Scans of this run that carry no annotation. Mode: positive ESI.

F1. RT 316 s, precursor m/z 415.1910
[399.305 42]
[397.274 37]
[377.227 38]
[373.194 100]
[351.172 59]
[334.102 49]
[333.159 89]
[187.147 47]
[187.113 38]
[149.093 38]

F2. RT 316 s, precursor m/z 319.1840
[305.200 33]
[304.191 100]
[303.196 12]
[301.217 15]
[287.177 16]
[286.182 33]
[286.170 12]
[279.093 20]
[258.189 13]
[192.139 12]

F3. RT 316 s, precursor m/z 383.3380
[365.208 100]
[365.192 61]
[345.116 64]
[344.126 55]
[343.151 55]
[245.154 65]
[163.148 75]
[161.133 67]
[149.135 57]
[135.118 64]

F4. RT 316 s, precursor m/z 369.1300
[330.128 29]
[327.089 24]
[325.101 29]
[268.264 100]
[181.056 39]
[181.046 32]
[170.991 32]
[147.049 47]
[147.042 88]
[119.051 31]

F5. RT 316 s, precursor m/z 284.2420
[284.242 100]
[275.111 36]
[267.178 48]
[243.079 59]
[229.081 36]
[227.136 57]
[225.068 47]
[189.093 45]
[173.864 46]
[172.866 44]

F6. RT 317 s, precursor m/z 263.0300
[248.087 100]
[225.072 61]
[225.059 58]
[223.044 64]
[222.179 70]
[221.070 86]
[193.050 83]
[189.019 69]
[177.043 84]
[167.085 88]

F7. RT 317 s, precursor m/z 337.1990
[337.199 100]
[318.219 55]
[295.110 45]
[295.085 94]
[283.256 40]
[268.097 47]
[267.078 75]
[258.166 80]
[253.076 57]
[149.062 65]

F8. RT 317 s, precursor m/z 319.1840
[319.188 33]
[305.197 22]
[304.192 100]
[301.217 18]
[286.183 41]
[280.095 20]
[279.093 20]
[263.150 15]
[260.206 21]
[133.102 16]

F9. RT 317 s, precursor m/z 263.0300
[250.167 89]
[238.227 67]
[238.207 66]
[221.061 62]
[204.947 59]
[197.131 69]
[193.050 99]
[190.101 100]
[151.115 69]
[149.027 66]

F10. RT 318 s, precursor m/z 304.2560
[287.166 12]
[267.074 18]
[267.063 12]
[265.152 20]
[263.090 14]
[224.053 17]
[213.242 12]
[212.239 100]
[205.074 12]
[147.082 13]

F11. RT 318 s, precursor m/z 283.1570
[265.196 100]
[255.210 63]
[244.044 74]
[241.163 71]
[213.126 80]
[199.139 81]
[199.115 68]
[175.154 64]
[175.114 70]
[133.104 71]

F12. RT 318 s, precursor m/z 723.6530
[540.425 11]
[527.311 8]
[410.088 8]
[399.147 12]
[341.325 36]
[340.322 100]
[340.126 11]
[302.194 16]
[283.250 11]
[184.079 17]

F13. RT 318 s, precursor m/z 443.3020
[426.305 35]
[425.303 100]
[405.265 43]
[403.184 35]
[365.120 51]
[285.190 36]
[263.153 41]
[211.144 41]
[203.139 39]
[145.098 40]

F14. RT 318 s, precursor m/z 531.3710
[529.357 70]
[512.324 74]
[493.048 96]
[489.269 59]
[378.205 61]
[377.207 100]
[364.213 71]
[334.182 65]
[243.055 68]
[69.033 98]

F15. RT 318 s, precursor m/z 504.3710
[489.252 56]
[488.303 100]
[488.263 68]
[476.265 80]
[465.298 75]
[464.275 67]
[357.132 70]
[312.215 55]
[290.239 98]
[145.106 54]

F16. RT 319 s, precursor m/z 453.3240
[437.302 64]
[435.328 58]
[412.160 36]
[371.175 100]
[301.174 59]
[283.171 29]
[278.172 50]
[271.199 39]
[231.169 34]
[199.147 41]

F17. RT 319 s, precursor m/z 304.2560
[289.173 11]
[265.068 10]
[265.046 22]
[264.044 100]
[246.033 9]
[218.037 18]
[212.236 32]
[190.009 9]
[147.998 16]
[91.056 10]

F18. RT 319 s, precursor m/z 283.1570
[267.209 65]
[251.067 52]
[227.142 72]
[201.859 61]
[199.144 100]
[184.984 64]
[184.864 55]
[175.145 63]
[143.079 84]
[131.091 79]

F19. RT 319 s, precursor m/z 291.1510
[275.199 58]
[273.183 100]
[255.174 36]
[253.103 67]
[250.090 40]
[245.189 51]
[227.182 51]
[212.040 31]
[209.130 98]
[175.918 33]

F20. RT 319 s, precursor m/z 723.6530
[707.338 7]
[481.924 8]
[397.153 9]
[381.112 9]
[366.326 9]
[343.021 9]
[340.321 100]
[302.196 9]
[188.163 8]
[184.074 12]

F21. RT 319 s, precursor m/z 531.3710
[531.363 100]
[513.295 3]
[378.213 7]
[377.202 7]
[349.009 11]
[347.203 2]
[334.178 4]
[203.074 3]
[169.987 2]
[133.065 2]

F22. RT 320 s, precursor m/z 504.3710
[489.274 98]
[488.175 53]
[469.339 75]
[469.164 62]
[467.316 100]
[407.190 55]
[393.120 62]
[263.155 73]
[241.186 61]
[180.031 56]

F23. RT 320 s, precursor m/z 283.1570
[241.029 38]
[237.157 42]
[225.081 44]
[215.889 44]
[213.894 100]
[197.128 43]
[187.115 40]
[185.096 41]
[172.863 89]
[146.112 38]

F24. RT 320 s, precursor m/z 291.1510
[275.201 88]
[274.183 52]
[273.188 100]
[253.095 74]
[211.049 46]
[209.127 100]
[190.913 67]
[159.110 73]
[137.098 66]
[119.087 54]

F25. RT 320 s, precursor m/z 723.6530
[666.397 18]
[540.241 20]
[387.043 22]
[341.325 41]
[340.320 100]
[302.195 40]
[265.075 15]
[211.029 22]
[193.013 18]
[102.088 26]

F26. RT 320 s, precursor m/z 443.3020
[443.298 100]
[427.327 74]
[401.146 65]
[362.157 54]
[362.140 69]
[332.752 55]
[295.205 57]
[267.136 63]
[213.027 56]
[159.081 64]

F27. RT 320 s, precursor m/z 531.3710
[531.363 100]
[513.332 2]
[493.303 2]
[477.268 3]
[378.209 13]
[377.201 8]
[363.128 2]
[334.180 4]
[264.015 2]
[133.063 3]

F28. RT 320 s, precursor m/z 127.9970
[103.059 75]
[102.046 61]
[91.055 100]

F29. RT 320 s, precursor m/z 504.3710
[487.372 89]
[467.315 73]
[464.134 77]
[459.312 82]
[452.301 82]
[438.199 63]
[331.223 64]
[318.230 83]
[248.119 100]
[109.104 62]

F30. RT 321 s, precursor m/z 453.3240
[438.298 30]
[435.284 100]
[411.285 26]
[371.223 27]
[371.149 28]
[353.808 36]
[347.265 32]
[327.201 26]
[313.076 27]
[145.100 39]

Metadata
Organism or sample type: Lecanicillium psalliotae
Acquired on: Xevo TQ MS
Medium: brown rice
Strain: H35
Study: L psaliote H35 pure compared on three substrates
